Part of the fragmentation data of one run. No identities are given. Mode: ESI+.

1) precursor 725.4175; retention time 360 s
102.059 / 92
115.090 / 100
187.144 / 21
198.122 / 20
201.118 / 10
226.119 / 98
227.100 / 14
231.102 / 19
309.148 / 11
327.162 / 24
354.299 / 10
382.291 / 53
383.301 / 17
412.296 / 11
518.350 / 42
519.356 / 17
523.778 / 11
526.781 / 11
535.780 / 10
551.502 / 12
575.325 / 10
725.421 / 22

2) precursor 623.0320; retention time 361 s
125.994 / 5
269.936 / 4
287.947 / 4
289.941 / 6
291.938 / 4
331.952 / 9
333.945 / 4
351.958 / 6
353.955 / 5
393.968 / 20
395.964 / 4
413.975 / 13
415.970 / 12
455.985 / 17
457.980 / 5
475.991 / 22
477.987 / 36
478.991 / 5
540.004 / 100
541.004 / 10
558.015 / 30
623.032 / 92

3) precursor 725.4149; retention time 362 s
102.060 / 45
103.065 / 7
115.091 / 100
187.135 / 8
197.130 / 10
198.124 / 16
208.104 / 7
226.119 / 68
244.131 / 17
282.275 / 10
327.153 / 11
352.148 / 8
354.301 / 14
382.294 / 35
383.308 / 8
458.240 / 8
517.265 / 8
518.356 / 30
534.767 / 15
540.273 / 7
575.278 / 8
725.414 / 19

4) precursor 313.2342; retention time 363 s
117.065 / 9
125.031 / 13
137.100 / 16
145.018 / 12
156.173 / 10
174.180 / 23
187.074 / 11
193.017 / 12
205.088 / 14
225.048 / 9
271.048 / 10
296.328 / 13
300.093 / 14
313.232 / 100

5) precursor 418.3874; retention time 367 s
102.094 / 7
132.101 / 2
146.119 / 3
312.325 / 100
313.329 / 24
314.330 / 2
356.350 / 38
357.356 / 9
400.378 / 10
418.386 / 84

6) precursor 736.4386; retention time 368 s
102.057 / 18
115.089 / 57
187.147 / 17
198.124 / 34
226.118 / 100
227.124 / 20
231.099 / 16
279.267 / 9
296.295 / 24
297.298 / 11
309.156 / 12
327.168 / 19
330.165 / 14
398.323 / 25
408.315 / 8
426.322 / 37
427.317 / 14
523.768 / 10
540.387 / 9
558.286 / 11
575.324 / 9
736.428 / 10

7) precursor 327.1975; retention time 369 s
103.929 / 24
105.075 / 19
106.090 / 36
115.079 / 16
131.088 / 19
135.039 / 22
151.151 / 20
155.018 / 29
167.019 / 19
171.009 / 100
177.014 / 19
183.018 / 16
185.021 / 32
199.047 / 25
203.037 / 18
213.052 / 21
229.123 / 18
230.249 / 34
237.149 / 18
268.298 / 60
312.321 / 61
325.262 / 24

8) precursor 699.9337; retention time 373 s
101.073 / 5
102.058 / 6
115.090 / 4
161.100 / 6
183.149 / 13
184.155 / 4
188.151 / 5
201.117 / 4
209.082 / 5
211.143 / 12
368.281 / 11
371.161 / 100
372.163 / 37
373.159 / 7
374.162 / 5
379.227 / 4
479.246 / 4
575.243 / 5
579.412 / 5
613.308 / 7
627.408 / 4
631.294 / 4

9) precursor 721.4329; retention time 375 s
102.059 / 17
115.090 / 44
187.142 / 14
198.125 / 30
202.120 / 8
203.102 / 20
226.119 / 100
227.118 / 15
231.098 / 33
244.129 / 9
309.155 / 7
327.166 / 32
328.164 / 8
330.166 / 11
350.206 / 8
396.308 / 49
397.305 / 7
506.258 / 8
558.300 / 8
575.326 / 11
607.302 / 7
721.434 / 9

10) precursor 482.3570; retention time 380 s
102.059 / 20
115.090 / 100
116.092 / 9
152.116 / 2
221.228 / 2
226.117 / 14
446.341 / 3
465.354 / 2

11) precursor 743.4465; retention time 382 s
101.076 / 10
102.060 / 29
115.089 / 41
169.130 / 9
171.111 / 9
187.146 / 10
195.010 / 10
198.123 / 24
203.102 / 16
226.119 / 100
227.127 / 17
231.098 / 23
244.128 / 14
309.151 / 21
310.152 / 10
310.307 / 14
327.162 / 22
412.341 / 17
422.345 / 8
440.334 / 36
558.316 / 8
575.316 / 8

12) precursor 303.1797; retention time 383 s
123.014 / 7
137.012 / 7
145.082 / 6
153.006 / 7
155.020 / 15
164.145 / 8
165.046 / 6
165.978 / 19
166.979 / 10
167.056 / 6
171.015 / 100
172.028 / 6
173.012 / 9
183.986 / 6
221.107 / 9
237.093 / 9
252.949 / 6
257.044 / 6
282.969 / 6
300.087 / 12
300.991 / 20
301.139 / 6

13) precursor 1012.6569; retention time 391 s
198.128 / 8
199.182 / 9
201.126 / 13
227.177 / 28
245.182 / 14
310.214 / 11
326.244 / 11
328.210 / 91
329.216 / 18
360.225 / 9
441.290 / 100
442.290 / 30
455.288 / 11
459.282 / 14
536.367 / 8
554.378 / 74
555.383 / 16
556.383 / 9
653.437 / 17
685.445 / 53
686.453 / 35
687.460 / 9

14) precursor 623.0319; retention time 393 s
125.994 / 5
287.949 / 5
289.941 / 8
290.924 / 5
291.936 / 5
331.952 / 12
333.948 / 4
351.959 / 9
353.952 / 6
373.960 / 5
393.969 / 24
413.975 / 17
415.973 / 15
455.988 / 20
457.984 / 8
475.992 / 27
477.988 / 38
478.979 / 4
540.005 / 100
541.009 / 14
558.017 / 34
623.032 / 85

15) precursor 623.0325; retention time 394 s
287.946 / 6
289.942 / 7
290.927 / 6
329.958 / 4
331.953 / 14
351.958 / 10
353.954 / 6
373.963 / 5
393.970 / 22
395.966 / 4
413.975 / 16
415.971 / 15
455.984 / 18
457.982 / 7
475.992 / 26
477.988 / 36
478.990 / 4
540.005 / 100
541.012 / 14
558.015 / 34
559.021 / 4
623.033 / 87

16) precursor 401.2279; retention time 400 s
102.094 / 9
314.346 / 2
340.355 / 100
341.359 / 21
384.384 / 9
399.308 / 3
401.229 / 6

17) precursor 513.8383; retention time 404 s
102.058 / 3
109.105 / 4
132.105 / 4
155.012 / 6
173.020 / 5
175.033 / 3
199.178 / 5
201.121 / 5
212.205 / 4
227.175 / 6
245.185 / 3
256.267 / 5
283.258 / 4
284.267 / 4
296.226 / 3
314.237 / 3
328.183 / 6
341.258 / 3
341.304 / 100
342.226 / 16
342.306 / 16
343.234 / 4

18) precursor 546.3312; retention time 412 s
263.048 / 10
319.110 / 38
320.113 / 8
375.170 / 100
376.171 / 20
377.177 / 4
393.181 / 3
431.233 / 24
432.233 / 6
487.296 / 3
488.304 / 3
494.004 / 2
509.276 / 3

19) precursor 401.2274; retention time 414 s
110.989 / 7
111.012 / 6
129.021 / 8
139.002 / 9
148.061 / 7
151.987 / 9
176.036 / 7
185.079 / 7
199.115 / 7
213.958 / 7
216.937 / 7
246.953 / 7
248.891 / 7
253.150 / 10
276.940 / 6
297.298 / 6
338.301 / 8
340.362 / 36
354.240 / 6
373.966 / 7
399.309 / 23
401.225 / 100

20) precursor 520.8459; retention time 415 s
102.058 / 35
109.104 / 11
132.104 / 50
183.115 / 11
185.162 / 26
197.126 / 13
199.182 / 83
201.125 / 81
209.190 / 16
213.159 / 20
226.215 / 39
227.174 / 86
267.241 / 12
328.186 / 46
328.246 / 46
329.254 / 12
338.211 / 15
342.199 / 15
356.240 / 100
357.244 / 18
441.271 / 38
469.321 / 28

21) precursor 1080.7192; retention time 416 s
186.149 / 12
199.179 / 11
201.119 / 10
227.174 / 25
299.233 / 21
328.188 / 29
342.226 / 81
343.225 / 10
414.258 / 15
427.308 / 8
441.267 / 100
442.272 / 29
455.310 / 93
456.313 / 34
550.384 / 9
554.354 / 15
568.392 / 54
569.401 / 13
667.464 / 17
739.506 / 10
1078.642 / 18
1080.721 / 34

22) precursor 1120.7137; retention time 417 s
227.169 / 3
342.178 / 3
342.224 / 5
343.166 / 3
343.234 / 6
442.275 / 6
455.308 / 6
456.317 / 4
513.335 / 3
526.332 / 3
550.162 / 3
569.384 / 3
707.442 / 4
732.505 / 4
779.497 / 14
780.501 / 13
804.467 / 15
805.484 / 5
879.390 / 3
1048.641 / 4
1049.642 / 4
1120.713 / 100

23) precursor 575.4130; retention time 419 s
146.112 / 1
150.050 / 1
160.132 / 1
170.153 / 1
173.096 / 1
195.174 / 1
209.084 / 1
219.177 / 10
220.191 / 1
223.055 / 1
252.993 / 1
256.266 / 1
300.289 / 12
301.284 / 2
326.126 / 1
331.202 / 1
393.206 / 1
425.207 / 1
483.207 / 2
519.292 / 1
568.842 / 1
575.412 / 100

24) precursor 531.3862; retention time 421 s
102.098 / 1
105.077 / 2
112.080 / 1
123.119 / 1
133.104 / 13
146.122 / 2
147.084 / 2
149.095 / 4
158.098 / 2
171.077 / 2
171.106 / 4
189.107 / 2
219.174 / 31
220.175 / 2
256.265 / 48
257.264 / 1
269.133 / 1
274.278 / 4
305.208 / 2
457.154 / 1
460.390 / 2
531.388 / 100

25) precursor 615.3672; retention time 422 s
103.057 / 6
105.073 / 9
111.083 / 13
132.103 / 11
133.104 / 100
134.100 / 10
147.086 / 21
148.028 / 6
148.084 / 17
149.099 / 11
153.092 / 8
171.102 / 12
187.109 / 13
189.112 / 9
191.106 / 14
225.879 / 7
243.007 / 6
245.075 / 10
261.038 / 8
321.140 / 6
507.266 / 9
581.197 / 7

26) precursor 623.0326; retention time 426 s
204.975 / 4
289.942 / 9
290.928 / 5
291.938 / 6
329.955 / 4
331.952 / 12
349.962 / 6
351.960 / 8
373.963 / 4
391.975 / 4
393.971 / 23
411.977 / 4
413.977 / 15
415.971 / 16
455.986 / 20
457.983 / 7
475.994 / 27
477.989 / 40
540.005 / 100
541.007 / 11
558.015 / 30
623.032 / 87

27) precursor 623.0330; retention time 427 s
269.938 / 4
287.947 / 5
289.941 / 11
309.952 / 4
331.954 / 12
351.959 / 11
352.947 / 4
353.953 / 6
393.969 / 25
411.983 / 4
413.975 / 18
415.972 / 17
416.970 / 4
455.987 / 22
457.982 / 7
475.993 / 25
477.988 / 45
478.987 / 6
540.006 / 100
541.007 / 12
558.017 / 29
623.033 / 81

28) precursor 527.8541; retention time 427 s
98.990 / 17
102.059 / 32
185.162 / 19
189.111 / 11
199.181 / 86
200.182 / 18
201.125 / 30
214.164 / 12
227.175 / 49
245.184 / 11
267.238 / 10
328.186 / 11
342.199 / 10
342.271 / 11
353.240 / 11
355.265 / 12
355.321 / 100
356.327 / 18
370.261 / 52
371.259 / 20
441.270 / 20
483.337 / 14

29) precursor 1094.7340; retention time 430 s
186.148 / 22
199.181 / 21
201.124 / 9
227.174 / 28
299.233 / 16
326.245 / 14
328.187 / 33
356.241 / 100
357.245 / 21
414.259 / 14
441.270 / 96
442.272 / 32
451.317 / 11
469.326 / 83
470.329 / 31
582.414 / 57
583.411 / 17
681.481 / 19
682.473 / 11
739.492 / 12
1060.593 / 9
1094.740 / 34

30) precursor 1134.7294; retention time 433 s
339.221 / 1
356.239 / 3
441.270 / 3
442.273 / 1
463.251 / 3
469.328 / 4
470.328 / 2
582.409 / 2
681.490 / 1
707.439 / 1
746.503 / 2
747.514 / 2
779.490 / 13
780.499 / 5
818.487 / 16
819.496 / 10
820.506 / 2
1062.670 / 3
1063.678 / 2
1095.727 / 2
1132.714 / 3
1134.730 / 100

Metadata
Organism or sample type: Bacillus subtilis
Acquired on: maXis
Strain: EA-CB0015
Genotype: morphotype T
Project: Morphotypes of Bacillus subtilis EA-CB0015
